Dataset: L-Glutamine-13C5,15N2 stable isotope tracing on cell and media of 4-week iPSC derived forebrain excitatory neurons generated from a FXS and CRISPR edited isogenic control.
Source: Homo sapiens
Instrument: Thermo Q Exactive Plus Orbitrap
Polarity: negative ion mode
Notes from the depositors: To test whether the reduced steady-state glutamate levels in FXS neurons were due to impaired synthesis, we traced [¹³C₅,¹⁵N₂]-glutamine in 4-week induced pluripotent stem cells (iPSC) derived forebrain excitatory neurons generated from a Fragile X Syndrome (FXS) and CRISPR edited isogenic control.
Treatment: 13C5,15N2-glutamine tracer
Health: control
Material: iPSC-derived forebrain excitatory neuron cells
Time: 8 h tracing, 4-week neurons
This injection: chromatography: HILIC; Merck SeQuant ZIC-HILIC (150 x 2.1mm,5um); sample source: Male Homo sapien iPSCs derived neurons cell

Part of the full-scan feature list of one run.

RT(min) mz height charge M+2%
15.42 181.051 1.3e5 - -
15.42 132.030 1.1e5 - -
15.42 171.030 1.1e5 - -
15.42 152.082 9.4e4 - -
15.42 198.041 9.0e4 - -
15.42 202.062 8.9e4 - -
15.42 106.048 8.5e4 - -
15.42 106.036 8.3e4 - -
15.42 199.098 8.0e4 - -
15.42 161.035 7.9e4 - -
15.42 266.080 7.1e4 - -
15.44 99.055 8.7e4 - -
15.44 225.078 6.3e4 - -
15.47 406.903 1.6e5 - -
15.47 328.925 1.5e5 - -
15.47 250.948 1.0e5 - -
15.47 118.008 8.1e4 - -
15.52 195.905 8.7e4 - -
15.54 151.039 6.9e4 - -
15.54 127.075 5.9e4 - -
15.57 154.025 9.5e4 - -
15.57 120.971 7.2e4 - -
15.57 222.915 6.7e4 - -
15.57 242.080 6.3e4 - -
15.59 143.045 1.6e5 - -
15.59 121.003 1.3e5 - -
15.59 134.054 1.2e5 - -
15.59 170.072 1.2e5 - -
15.59 175.025 1.1e5 - -
15.59 195.067 1.1e5 - -
15.59 203.068 1.0e5 - -
15.59 129.045 1.0e5 - -
15.59 197.046 1.0e5 - -
15.59 163.025 9.6e4 - -
15.59 117.055 9.5e4 - -
15.59 215.104 9.2e4 - -
15.59 161.054 9.1e4 - -
15.59 153.041 8.8e4 - -
15.59 125.054 8.6e4 - -
15.59 85.003 8.5e4 - -
15.59 185.118 8.3e4 - -
15.59 77.013 7.4e4 - -
15.61 106.048 1.9e5 - -
15.61 84.027 1.6e5 - -
15.61 106.043 1.4e5 - -
15.61 141.020 1.4e5 - -
15.61 123.066 1.4e5 - -
15.61 137.071 1.4e5 - -
15.61 161.035 1.2e5 - -
15.61 204.077 1.2e5 - -
15.61 165.030 1.1e5 - -
15.61 166.025 1.1e5 - -
15.61 96.019 1.1e5 - -
15.61 208.072 9.7e4 - -
15.61 110.071 9.1e4 - -
15.61 185.057 8.9e4 - -
15.61 314.886 8.8e4 - -
15.61 151.025 8.7e4 - -
15.61 214.109 8.5e4 - -
15.61 189.089 7.0e4 - -
15.66 254.919 7.0e4 - -
15.69 222.914 6.2e4 - -
15.71 72.992 1.9e5 - -
15.71 141.020 1.8e5 - -
15.71 138.019 1.4e5 - -
15.71 202.062 1.3e5 - -
15.71 224.058 1.1e5 - -
15.71 174.049 9.9e4 - -
15.71 145.097 9.6e4 - -
15.71 248.115 9.5e4 - -
15.71 156.066 7.8e4 - -
15.71 296.090 6.5e4 - -
15.71 287.127 8.5e4 - -
15.71 275.090 6.9e4 - -
15.73 84.019 3.2e5 - -
15.73 106.043 1.4e5 - -
15.73 136.039 1.2e5 - -
15.73 101.034 1.2e5 - -
15.73 179.093 1.2e5 - -
15.73 226.084 1.0e5 - -
15.73 142.061 9.6e4 - -
15.73 85.039 9.3e4 - -
15.73 247.084 9.3e4 - -
15.73 250.085 8.9e4 - -
15.73 284.127 8.3e4 - -
15.73 158.126 7.7e4 - -
15.73 238.109 7.3e4 - -
15.73 271.132 7.1e4 - -
15.73 339.133 6.4e4 - -
15.78 197.083 1.8e5 - -
15.78 206.057 1.5e5 - -
15.78 147.019 1.3e5 - -
15.78 176.093 1.1e5 - -
15.78 148.070 1.1e5 - -
15.78 243.064 9.1e4 - -
15.78 254.116 8.0e4 - -
15.78 278.090 7.5e4 - -
15.78 275.127 7.0e4 - -
15.78 251.069 7.0e4 - -
15.78 261.100 6.8e4 - -
15.78 251.079 6.7e4 - -
15.78 305.127 6.3e4 - -
15.79 265.085 1.2e5 - -
15.81 185.046 4.6e5 - -
15.81 118.004 4.5e5 - -
15.81 156.056 4.5e5 - -
15.81 158.071 3.8e5 - -
15.81 169.051 3.7e5 - -
15.81 146.046 3.6e5 - -
15.81 189.041 3.4e5 - -
15.81 240.089 3.0e5 - -
15.81 144.019 3.0e5 - -
15.81 212.057 2.8e5 - -
15.81 253.084 2.7e5 - -
15.81 206.068 2.3e5 - -
15.81 221.068 2.1e5 - -
15.81 223.074 2.0e5 - -
15.81 218.104 1.9e5 - -
15.81 186.041 1.8e5 - -
15.81 158.054 1.8e5 - -
15.81 171.030 1.8e5 - -
15.81 132.031 1.8e5 - -
15.81 175.025 1.8e5 - -
15.81 192.041 1.7e5 - -
15.81 161.035 1.6e5 - -
15.81 156.031 1.5e5 - -
15.81 197.046 1.5e5 - -
15.81 280.095 1.4e5 - -
15.81 152.082 1.4e5 - -
15.81 148.014 1.4e5 - -
15.81 211.062 1.4e5 - -
15.81 166.025 1.4e5 - -
15.81 181.051 1.4e5 - -
15.81 151.070 1.4e5 - -
15.81 163.069 1.3e5 - -
15.81 222.078 1.3e5 - -
15.81 246.063 1.2e5 - -
15.81 278.116 1.2e5 - -
15.81 169.061 1.2e5 - -
15.81 233.104 1.1e5 - -
15.81 215.009 1.1e5 - -
15.81 297.111 1.1e5 - -
15.81 247.095 1.1e5 - -
15.81 236.079 9.9e4 - -
15.81 254.080 9.5e4 - -
15.81 272.116 9.4e4 - -
15.81 103.029 9.1e4 - -
15.81 236.094 8.7e4 - -
15.81 295.095 8.6e4 - -
15.81 233.079 8.2e4 - -
15.81 254.069 8.2e4 - -
15.81 239.871 8.1e4 - -
15.81 303.121 7.8e4 - -
15.81 286.095 7.7e4 - -
15.81 276.100 7.6e4 - -
15.81 227.093 1.2e5 - -
15.81 256.095 9.7e4 - -
15.81 225.078 8.8e4 - -
15.83 183.067 4.5e5 - -
15.83 203.093 4.1e5 - -
15.83 143.035 4.0e5 - -
15.83 190.061 3.9e5 - -
15.83 211.073 3.5e5 - -
15.83 115.029 2.9e5 - -
15.83 182.046 2.6e5 - -
15.83 119.035 2.5e5 - -
15.83 164.065 2.2e5 - -
15.83 269.116 2.1e5 1 -
15.83 188.046 2.1e5 - -
15.83 197.057 1.9e5 - -
15.83 123.066 1.9e5 - -
15.83 207.052 1.8e5 - -
15.83 192.088 1.8e5 - -
15.83 238.073 1.7e5 - -
15.83 92.013 1.7e5 - -
15.83 204.052 1.6e5 - -
15.83 176.065 1.6e5 - -
15.83 121.059 1.5e5 - -
15.83 201.041 1.5e5 - -
15.83 208.072 1.4e5 - -
15.83 187.081 1.4e5 - -
15.83 165.030 1.4e5 - -
15.83 162.041 1.3e5 - -
15.83 219.052 1.3e5 - -
15.83 214.109 1.3e5 - -
15.83 196.072 1.2e5 - -
15.83 238.085 1.2e5 - -
15.83 234.063 1.2e5 - -
15.83 185.057 1.2e5 - -
15.83 122.043 1.2e5 - -
15.83 195.088 1.1e5 - -
15.83 108.027 9.7e4 - -
15.83 256.121 9.3e4 - -
15.83 215.105 9.1e4 - -
15.83 276.110 8.8e4 - -
15.83 250.094 8.5e4 - -
15.83 229.109 7.3e4 - -
15.83 259.132 7.0e4 - -
15.83 237.063 6.9e4 - -
15.85 139.061 1.5e5 - -
